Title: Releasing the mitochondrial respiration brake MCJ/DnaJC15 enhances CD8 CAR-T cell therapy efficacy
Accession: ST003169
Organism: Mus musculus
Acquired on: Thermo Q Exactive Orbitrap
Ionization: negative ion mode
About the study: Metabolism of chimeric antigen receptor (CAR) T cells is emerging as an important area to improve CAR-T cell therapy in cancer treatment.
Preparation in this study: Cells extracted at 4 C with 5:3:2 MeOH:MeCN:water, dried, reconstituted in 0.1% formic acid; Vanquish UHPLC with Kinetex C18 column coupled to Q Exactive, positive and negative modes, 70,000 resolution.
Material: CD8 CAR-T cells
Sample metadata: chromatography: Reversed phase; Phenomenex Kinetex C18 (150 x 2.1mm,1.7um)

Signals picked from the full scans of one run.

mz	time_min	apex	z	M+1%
620.845	0.71	1.7e5	-	-
710.836	0.71	1.6e5	-	-
642.849	0.71	1.5e5	-	-
649.017	0.71	1.4e5	-	-
155.991	0.71	1.0e5	-	-
66.010	0.71	9.3e4	-	-
142.996	0.71	9.1e4	-	-
630.886	0.71	8.4e4	-	-
380.904	0.71	7.9e4	-	-
143.071	0.71	7.1e4	-	-
84.009	0.71	7.0e4	-	-
356.940	0.72	3.6e5	-	-
220.966	0.72	3.0e5	-	-
309.079	0.72	3.0e5	-	-
377.067	0.72	2.6e5	-	-
574.861	0.72	2.3e5	-	-
445.054	0.72	2.3e5	-	-
513.042	0.72	2.1e5	-	-
506.874	0.72	2.0e5	-	-
492.915	0.72	1.9e5	-	-
76.988	0.72	1.6e5	-	-
566.874	0.72	1.6e5	-	-
302.969	0.72	1.4e5	-	-
397.889	0.72	1.2e5	-	-
792.839	0.72	1.2e5	-	-
440.902	0.72	1.1e5	-	-
286.937	0.72	1.0e5	-	-
343.995	0.72	8.8e4	-	-
95.025	0.72	7.1e4	-	-
234.981	0.72	6.2e4	-	-
84.991	0.72	4.3e5	-	-
87.009	0.72	4.0e5	-	-
156.975	0.72	3.4e5	-	-
426.924	0.72	1.8e5	-	-
157.012	0.72	1.7e5	-	-
72.993	0.72	1.4e5	-	-
494.911	0.72	1.3e5	-	-
562.898	0.72	9.7e4	-	-
110.970	0.72	9.5e4	-	-
508.927	0.72	9.5e4	-	-
505.989	0.73	3.3e5	-	-
184.059	0.73	1.9e5	-	-
290.949	0.73	1.1e5	-	-
460.921	0.73	3.1e5	-	-
446.906	0.73	3.0e5	-	-
362.942	0.73	2.6e5	-	-
528.909	0.73	1.9e5	-	-
308.971	0.73	1.6e5	-	-
112.052	0.73	1.3e5	-	-
69.009	0.73	8.5e4	-	-
160.038	0.73	6.5e4	-	-
202.987	0.74	5.5e5	-	-
386.917	0.74	5.0e5	-	-
178.949	0.74	4.7e5	-	-
372.902	0.74	4.4e5	-	-
130.984	0.74	4.0e5	-	-
206.944	0.74	2.9e5	-	-
170.871	0.74	2.8e5	-	-
194.924	0.74	2.5e5	-	-
116.072	0.74	2.2e5	-	-
328.904	0.74	1.4e5	-	-
388.874	0.74	1.3e5	-	-
274.932	0.74	1.1e5	-	-
99.009	0.74	8.8e4	-	-
204.944	0.74	5.9e5	-	-
320.886	0.74	5.3e5	-	-
146.923	0.74	5.3e5	-	-
124.984	0.74	5.2e5	-	-
192.929	0.74	5.1e5	-	-
134.865	0.74	4.7e5	-	-
320.933	0.74	4.5e5	-	-
160.954	0.74	3.9e5	-	-
322.887	0.74	3.7e5	-	-
102.949	0.74	3.5e5	-	-
102.934	0.74	3.2e5	-	-
222.985	0.74	3.1e5	-	-
149.937	0.74	3.0e5	-	-
160.939	0.74	2.9e5	-	-
134.866	0.74	2.3e5	-	-
148.919	0.74	2.1e5	-	-
193.927	0.74	2.1e5	-	-
229.960	0.74	1.9e5	-	-
189.932	0.74	1.4e5	-	-
416.901	0.74	1.3e5	-	-
380.866	0.74	1.3e5	-	-
130.940	0.74	1.3e5	-	-
448.888	0.74	1.2e5	-	-
162.935	0.74	1.1e5	-	-
207.942	0.74	1.0e5	-	-
380.912	0.75	5.0e5	-	-
236.968	0.75	4.8e5	-	-
294.956	0.75	4.0e5	-	-
324.942	0.75	4.0e5	-	-
242.976	0.75	3.9e5	-	-
250.908	0.75	3.4e5	-	-
147.988	0.75	3.4e5	-	-
209.005	0.75	3.0e5	-	-
352.918	0.75	2.8e5	-	-
292.965	0.75	2.7e5	-	-
175.983	0.75	2.6e5	-	-
356.892	0.75	2.3e5	-	-
470.905	0.75	2.2e5	-	-
272.914	0.75	2.1e5	-	-
268.918	0.75	2.0e5	-	-
310.921	0.75	2.0e5	-	-
250.984	0.75	1.9e5	-	-
414.888	0.75	1.9e5	-	-
382.904	0.75	1.8e5	-	-
478.871	0.75	1.8e5	-	-
280.945	0.75	1.8e5	-	-
406.916	0.75	1.6e5	-	-
368.951	0.75	1.5e5	-	-
468.887	0.75	1.5e5	-	-
338.916	0.75	1.3e5	-	-
250.954	0.75	1.1e5	-	-
422.923	0.75	1.1e5	-	-
370.899	0.75	8.0e4	-	-
366.923	0.75	5.7e5	-	-
334.939	0.75	5.1e5	-	-
328.897	0.75	4.8e5	-	-
376.908	0.75	4.4e5	-	-
300.932	0.75	4.3e5	-	-
348.913	0.75	4.3e5	-	-
426.903	0.75	3.2e5	-	-
412.917	0.75	2.7e5	-	-
348.955	0.75	2.7e5	-	-
208.973	0.75	2.5e5	-	-
183.971	0.75	2.3e5	-	-
317.462	0.75	2.2e5	-	-
462.906	0.75	2.0e5	-	-
332.893	0.75	1.9e5	-	-
390.923	0.75	1.9e5	-	-
260.945	0.75	1.8e5	-	-
516.869	0.75	1.5e5	-	-
398.887	0.75	1.5e5	-	-
314.920	0.75	1.3e5	-	-
147.959	0.75	1.3e5	-	-
500.902	0.75	1.2e5	-	-
384.922	0.75	1.2e5	-	-
344.913	0.75	1.1e5	-	-
454.898	0.75	6.1e5	-	-
394.918	0.75	4.9e5	-	-
326.940	0.75	3.4e5	-	-
456.889	0.75	3.1e5	-	-
189.994	0.75	3.0e5	-	-
244.942	0.75	2.5e5	-	-
358.915	0.75	2.5e5	-	-
266.988	0.75	2.0e5	-	-
322.919	0.75	2.0e5	-	-
294.923	0.75	1.9e5	-	-
226.974	0.75	1.6e5	-	-
482.893	0.75	1.4e5	-	-
436.929	0.75	1.3e5	-	-
217.989	0.75	1.2e5	-	-
229.963	0.75	1.1e5	-	-
294.983	0.75	1.1e5	-	-
488.873	0.76	5.3e5	-	-
442.910	0.76	4.8e5	-	-
492.937	0.76	4.4e5	-	-
368.915	0.76	4.2e5	-	-
345.897	0.76	4.0e5	-	-
196.944	0.76	4.0e5	-	-
382.930	0.76	3.9e5	-	-
450.926	0.76	3.8e5	-	-
302.913	0.76	3.3e5	-	-
88.004	0.76	3.1e5	-	-
330.898	0.76	3.1e5	-	-
414.914	0.76	2.7e5	-	-
408.934	0.76	2.1e5	-	-
446.889	0.76	2.0e5	-	-
570.865	0.76	2.0e5	-	-
370.908	0.76	1.7e5	-	-
331.900	0.76	1.7e5	-	-
380.939	0.76	1.7e5	-	-
286.953	0.76	1.6e5	-	-
446.867	0.76	1.6e5	-	-
396.946	0.76	1.3e5	-	-
704.863	0.76	1.2e5	-	-
264.963	0.76	1.2e5	-	-
286.930	0.76	9.8e4	-	-
66.010	0.76	9.1e4	-	-
428.927	0.76	5.9e5	-	-
280.941	0.76	5.7e5	-	-
75.009	0.76	5.4e5	-	-
296.948	0.76	5.1e5	-	-
358.893	0.76	5.0e5	-	-
528.916	0.76	4.9e5	-	-
242.934	0.76	4.8e5	-	-
404.921	0.76	4.3e5	-	-
90.998	0.76	2.9e5	-	-
94.993	0.76	2.9e5	-	-
672.880	0.76	2.3e5	-	-
414.947	0.76	2.1e5	-	-
410.883	0.76	1.9e5	-	-
330.921	0.76	1.8e5	-	-
368.942	0.76	1.7e5	-	-
612.895	0.76	1.4e5	-	-
358.957	0.76	1.4e5	-	-
208.963	0.76	1.4e5	-	-
574.904	0.76	1.2e5	-	-
376.926	0.76	1.2e5	-	-
464.942	0.76	1.2e5	-	-
222.962	0.76	1.1e5	-	-
302.926	0.76	1.1e5	-	-
76.982	0.76	1.0e5	-	-
302.968	0.76	1.0e5	-	-
69.009	0.76	9.4e4	-	-
396.892	0.76	9.0e4	-	-
616.890	0.77	5.5e5	-	-
488.906	0.77	3.7e5	-	-
266.952	0.77	3.6e5	-	-
121.009	0.77	3.1e5	-	-
280.926	0.77	2.7e5	-	-
354.926	0.77	2.5e5	-	-
630.906	0.77	2.4e5	-	-
184.971	0.77	2.4e5	-	-
444.867	0.77	2.3e5	-	-
484.884	0.77	2.0e5	-	-
488.942	0.77	1.6e5	-	-
598.922	0.77	1.6e5	-	-
502.889	0.77	1.6e5	-	-
301.910	0.77	1.5e5	-	-
502.858	0.77	1.5e5	-	-
654.869	0.77	1.4e5	-	-
398.861	0.77	1.4e5	-	-
534.911	0.77	1.2e5	-	-
308.920	0.77	1.1e5	-	-
314.948	0.77	1.1e5	-	-
606.888	0.77	1.1e5	-	-
558.916	0.77	1.1e5	-	-
334.976	0.77	8.9e4	-	-
344.942	0.77	5.9e5	-	-
148.967	0.77	5.6e5	-	-
446.931	0.77	4.9e5	-	-
372.937	0.77	4.3e5	-	-
78.998	0.77	4.1e5	-	-
400.932	0.77	3.9e5	-	-
271.917	0.77	3.6e5	-	-
280.968	0.77	3.4e5	-	-
644.885	0.77	3.4e5	-	-
140.954	0.77	3.0e5	-	-
584.906	0.77	2.5e5	-	-
359.891	0.77	2.1e5	-	-
598.879	0.77	2.0e5	-	-
524.921	0.77	1.9e5	-	-
232.962	0.77	1.7e5	-	-
386.952	0.77	1.7e5	-	-
502.921	0.77	1.6e5	-	-
235.004	0.77	1.5e5	-	-
542.932	0.77	1.5e5	-	-
474.862	0.77	1.5e5	-	-
472.862	0.77	1.5e5	-	-
201.071	0.77	1.3e5	-	-
418.937	0.77	1.2e5	-	-
492.894	0.77	1.1e5	-	-
534.863	0.77	1.1e5	-	-
373.906	0.77	1.1e5	-	-
451.880	0.77	7.9e4	-	-
170.946	0.78	5.5e5	-	-
474.884	0.78	3.8e5	-	-
338.929	0.78	3.4e5	-	-
552.916	0.78	3.2e5	-	-
570.885	0.78	3.1e5	-	-
91.004	0.78	3.0e5	-	-
200.933	0.78	3.0e5	-	-
566.895	0.78	2.6e5	-	-
300.940	0.78	2.6e5	-	-
272.946	0.78	2.2e5	-	-
208.946	0.78	2.0e5	-	-
534.947	0.78	1.8e5	-	-
584.942	0.78	1.6e5	-	-
147.921	0.78	1.6e5	-	-
442.942	0.78	1.6e5	-	-
330.908	0.78	1.6e5	-	-
360.888	0.78	1.5e5	-	-
372.909	0.78	1.5e5	-	-
580.869	0.78	1.4e5	-	-
198.941	0.78	1.2e5	-	-
294.947	0.78	1.2e5	-	-
296.921	0.78	1.2e5	-	-
588.878	0.78	1.1e5	-	-
348.919	0.78	9.5e4	-	-
295.080	0.78	4.8e5	-	-
331.896	0.78	3.0e5	-	-
207.931	0.78	2.2e5	-	-
285.932	0.78	1.5e5	-	-
195.968	0.78	1.4e5	-	-
146.988	0.78	1.0e5	-	-
342.962	0.79	6.0e5	-	-
286.973	0.79	4.2e5	-	-
296.957	0.79	3.7e5	-	-
324.952	0.79	3.4e5	-	-
276.031	0.79	2.1e5	-	-
210.950	0.79	5.7e5	-	-
303.984	0.79	5.6e5	-	-
278.988	0.79	5.1e5	-	-
250.993	0.79	4.6e5	-	-
420.066	0.79	4.3e5	-	-
281.004	0.79	4.2e5	-	-
314.953	0.79	3.4e5	-	-
308.999	0.79	3.3e5	-	-
394.051	0.79	3.3e5	-	-
232.986	0.79	1.5e5	-	-
166.971	0.79	1.3e5	-	-
666.054	0.79	1.0e5	-	-
248.036	0.79	9.3e4	-	-
234.929	0.80	5.4e5	-	-
288.940	0.80	4.5e5	-	-
302.008	0.80	3.4e5	-	-
244.913	0.80	2.7e5	-	-
338.067	0.80	1.9e5	-	-
304.061	0.80	1.6e5	-	-
330.003	0.80	1.3e5	-	-
338.916	0.80	1.2e5	-	-
160.038	0.80	8.6e4	-	-
131.035	0.80	5.2e4	-	-
171.947	0.80	4.7e5	-	-
328.059	0.80	2.2e5	-	-
231.009	0.80	2.2e5	-	-
196.023	0.80	1.9e5	-	-
272.981	0.80	1.6e5	-	-
174.041	0.80	1.5e5	-	-
234.917	0.80	1.5e5	-	-
173.963	0.80	1.4e5	-	-
190.950	0.80	1.4e5	-	-
240.049	0.80	1.3e5	-	-
565.048	0.80	1.2e5	-	-
250.942	0.80	1.2e5	-	-
158.935	0.80	1.0e5	-	-
362.994	0.80	9.5e4	-	-
137.004	0.80	9.1e4	-	-
302.534	0.80	9.1e4	-	-
260.024	0.80	8.4e4	-	-
132.030	0.80	8.2e4	-	-
117.929	0.80	7.3e4	-	-
379.050	0.80	7.2e4	-	-
130.051	0.80	5.9e4	-	-
404.044	0.80	5.5e5	-	-
208.974	0.80	5.1e5	-	-
662.102	0.80	4.8e5	1	26
187.042	0.80	4.6e5	-	-
611.145	0.80	4.1e5	1	36
157.012	0.80	4.0e5	-	-
226.980	0.80	3.7e5	-	-
78.919	0.80	2.9e5	-	-
201.038	0.80	2.8e5	-	-
212.911	0.80	2.5e5	-	-
247.985	0.80	2.2e5	-	-
227.961	0.80	1.9e5	-	-
248.960	0.80	1.8e5	-	-
191.947	0.80	1.8e5	-	-
242.911	0.80	1.6e5	-	-
98.964	0.80	1.4e5	-	-
198.885	0.80	1.4e5	-	-
196.885	0.80	1.4e5	-	-
115.004	0.80	1.3e5	-	-
97.960	0.80	1.3e5	-	-
99.926	0.80	1.3e5	-	-
134.895	0.80	1.2e5	-	-
73.029	0.80	9.8e4	-	-
540.054	0.80	9.3e4	-	-
633.127	0.80	9.1e4	-	-
205.963	0.80	8.9e4	-	-
760.070	0.80	5.5e4	-	-
156.891	0.80	5.2e4	-	-
165.837	0.81	3.1e5	-	-
164.948	0.81	3.0e5	-	-
199.883	0.81	1.8e5	-	-
213.899	0.81	1.2e5	-	-
155.893	0.81	9.8e4	-	-
238.891	0.81	8.0e4	-	-
114.020	0.81	7.2e4	-	-
272.829	0.81	6.1e4	-	-
214.896	0.81	5.7e4	-	-
260.873	0.81	5.3e4	-	-
200.881	0.81	5.1e4	-	-
163.840	0.81	3.5e5	-	-
71.014	0.81	3.2e5	-	-
186.930	0.81	2.2e5	-	-
154.895	0.81	1.3e5	-	-
167.834	0.81	1.1e5	-	-
212.901	0.81	1.1e5	-	-
267.871	0.81	6.4e4	-	-
192.856	0.81	5.2e4	-	-
160.936	0.82	2.9e5	-	-
159.939	0.82	8.3e4	-	-
254.917	0.82	5.8e4	-	-
137.036	0.82	3.8e5	-	-
206.944	0.82	2.4e5	-	-
100.934	0.82	1.4e5	-	-
121.030	0.82	1.1e5	1	11
162.934	0.82	1.1e5	-	-
144.923	0.82	7.8e4	-	-
197.963	0.82	5.8e4	-	-
289.946	0.83	8.8e4	-	-
129.936	0.83	4.9e4	-	-
202.987	0.83	3.2e5	-	-
382.075	0.83	2.6e5	1	14
102.957	0.83	9.7e4	-	-
116.949	0.83	8.6e4	-	-
